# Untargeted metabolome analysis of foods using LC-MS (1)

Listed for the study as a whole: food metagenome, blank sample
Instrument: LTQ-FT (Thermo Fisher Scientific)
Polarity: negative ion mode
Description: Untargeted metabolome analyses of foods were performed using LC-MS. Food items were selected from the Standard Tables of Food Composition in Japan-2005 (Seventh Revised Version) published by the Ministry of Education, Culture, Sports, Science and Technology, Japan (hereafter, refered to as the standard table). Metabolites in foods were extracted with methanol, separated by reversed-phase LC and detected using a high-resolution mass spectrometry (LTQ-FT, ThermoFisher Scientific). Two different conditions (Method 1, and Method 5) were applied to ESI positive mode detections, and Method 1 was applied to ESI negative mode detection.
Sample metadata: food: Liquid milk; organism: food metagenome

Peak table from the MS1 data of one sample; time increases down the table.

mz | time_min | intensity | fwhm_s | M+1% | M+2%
1237.078 | 42.23 | 2.3e3 | 12 | 112 | -
1017.003 | 42.23 | 1.9e3 | 12 | 113 | -
882.525 | 42.28 | 1.4e4 | 12 | 44 | 12
900.401 | 42.28 | 3.6e3 | 15 | 63 | -
810.459 | 42.28 | 2.6e3 | 15 | - | -
632.341 | 42.33 | 4.7e3 | 12 | - | -
1230.691 | 42.33 | 4.2e3 | 15 | 62 | -
1210.536 | 42.38 | 9.0e3 | 14 | 128 | -
629.322 | 42.38 | 8.7e3 | 28 | 31 | -
1172.526 | 42.43 | 5.1e3 | 11 | 122 | -
999.496 | 42.43 | 2.8e3 | 11 | 60 | -
776.861 | 42.47 | 6.4e3 | 15 | 77 | -
613.795 | 42.47 | 3.7e3 | 26 | - | -
1170.556 | 42.47 | 3.7e3 | 10 | 136 | -
844.352 | 42.47 | 2.6e3 | 17 | 65 | -
1163.966 | 42.51 | 9.3e3 | 17 | 101 | -
861.370 | 42.51 | 7.7e3 | 11 | 80 | -
690.502 | 42.51 | 6.3e3 | 15 | - | -
613.782 | 42.51 | 5.8e3 | 12 | - | -
552.406 | 42.51 | 4.1e3 | 15 | - | -
1147.999 | 42.51 | 3.5e3 | 14 | 99 | -
394.579 | 42.51 | 3.4e3 | 9 | - | -
1148.983 | 42.51 | 3.3e3 | 11 | 116 | -
424.930 | 42.51 | 3.0e3 | 15 | - | -
874.879 | 42.51 | 2.9e3 | 12 | 106 | -
394.584 | 42.51 | 2.7e3 | 35 | - | -
1413.404 | 42.51 | 2.6e3 | 18 | - | -
460.339 | 42.51 | 2.5e3 | 11 | - | -
424.936 | 42.51 | 2.3e3 | 44 | - | -
502.194 | 42.51 | 1.9e3 | 50 | - | -
892.369 | 42.51 | 1.9e3 | 9 | 118 | -
879.982 | 42.54 | 9.3e3 | 14 | 78 | -
902.985 | 42.54 | 8.1e3 | 11 | 76 | -
843.090 | 42.54 | 8.0e3 | 37 | - | -
343.114 | 42.54 | 7.7e3 | 17 | - | -
964.817 | 42.54 | 7.4e3 | 38 | - | -
962.235 | 42.54 | 7.1e3 | 38 | - | -
690.532 | 42.54 | 7.0e3 | 29 | - | -
517.714 | 42.54 | 6.5e3 | 43 | - | -
614.737 | 42.54 | 6.5e3 | 40 | - | -
519.209 | 42.54 | 6.2e3 | 43 | 23 | -
562.069 | 42.54 | 5.9e3 | 43 | - | -
967.414 | 42.54 | 5.9e3 | 29 | - | -
959.666 | 42.54 | 5.7e3 | 29 | - | -
1124.101 | 42.54 | 5.4e3 | 32 | - | -
747.081 | 42.54 | 5.2e3 | 38 | - | -
516.969 | 42.54 | 4.6e3 | 47 | - | -
561.192 | 42.54 | 4.6e3 | 43 | - | -
870.340 | 42.54 | 4.5e3 | 14 | 77 | -
1127.627 | 42.54 | 4.3e3 | 20 | - | -
1122.346 | 42.54 | 4.0e3 | 32 | - | -
563.832 | 42.54 | 4.0e3 | 38 | - | -
610.561 | 42.54 | 3.9e3 | 40 | - | -
1155.982 | 42.54 | 3.9e3 | 14 | 129 | -
675.746 | 42.54 | 3.9e3 | 47 | - | -
1413.069 | 42.54 | 3.6e3 | 23 | - | -
846.066 | 42.54 | 3.5e3 | 40 | - | -
1125.861 | 42.54 | 3.4e3 | 29 | - | -
839.154 | 42.54 | 3.3e3 | 37 | - | -
552.434 | 42.54 | 3.3e3 | 63 | - | -
1038.509 | 42.54 | 3.1e3 | 14 | 122 | -
613.688 | 42.54 | 2.9e3 | 40 | - | -
854.875 | 42.54 | 2.9e3 | 11 | - | -
613.828 | 42.54 | 2.9e3 | 23 | - | -
1185.992 | 42.54 | 2.8e3 | 14 | 146 | -
1163.462 | 42.54 | 2.8e3 | 11 | - | -
821.372 | 42.54 | 2.8e3 | 11 | 129 | -
1343.859 | 42.54 | 2.7e3 | 14 | - | -
893.344 | 42.54 | 2.6e3 | 11 | - | -
1353.983 | 42.54 | 2.6e3 | 17 | - | -
502.202 | 42.54 | 2.5e3 | 32 | - | -
751.768 | 42.54 | 2.5e3 | 35 | - | -
559.445 | 42.54 | 2.4e3 | 43 | - | -
482.099 | 42.54 | 2.4e3 | 38 | - | -
479.847 | 42.54 | 2.4e3 | 43 | - | -
480.488 | 42.54 | 2.4e3 | 40 | - | -
520.713 | 42.54 | 2.3e3 | 37 | - | -
539.600 | 42.54 | 2.2e3 | 14 | - | -
359.734 | 42.54 | 2.1e3 | 11 | - | -
840.134 | 42.54 | 2.1e3 | 20 | - | -
561.630 | 42.54 | 2.0e3 | 43 | - | -
749.417 | 42.54 | 2.0e3 | 20 | - | -
450.503 | 42.54 | 2.0e3 | 43 | - | -
480.167 | 42.54 | 2.0e3 | 32 | - | -
562.509 | 42.54 | 1.9e3 | 40 | - | -
960.948 | 42.54 | 1.9e3 | 20 | - | -
519.584 | 42.54 | 1.9e3 | 35 | 67 | -
1129.398 | 42.54 | 1.8e3 | 35 | - | -
841.118 | 42.54 | 1.8e3 | 43 | - | -
359.729 | 42.54 | 1.8e3 | 11 | - | -
690.523 | 42.58 | 8.1e3 | 23 | - | -
613.802 | 42.58 | 7.8e3 | 12 | - | -
562.949 | 42.58 | 7.0e3 | 40 | - | -
750.199 | 42.58 | 6.6e3 | 35 | - | -
789.163 | 42.58 | 6.0e3 | 29 | - | -
612.642 | 42.58 | 5.7e3 | 40 | - | -
552.426 | 42.58 | 5.5e3 | 9 | - | -
1120.597 | 42.58 | 5.4e3 | 32 | - | -
677.018 | 42.58 | 4.9e3 | 43 | - | -
560.317 | 42.58 | 4.7e3 | 40 | - | -
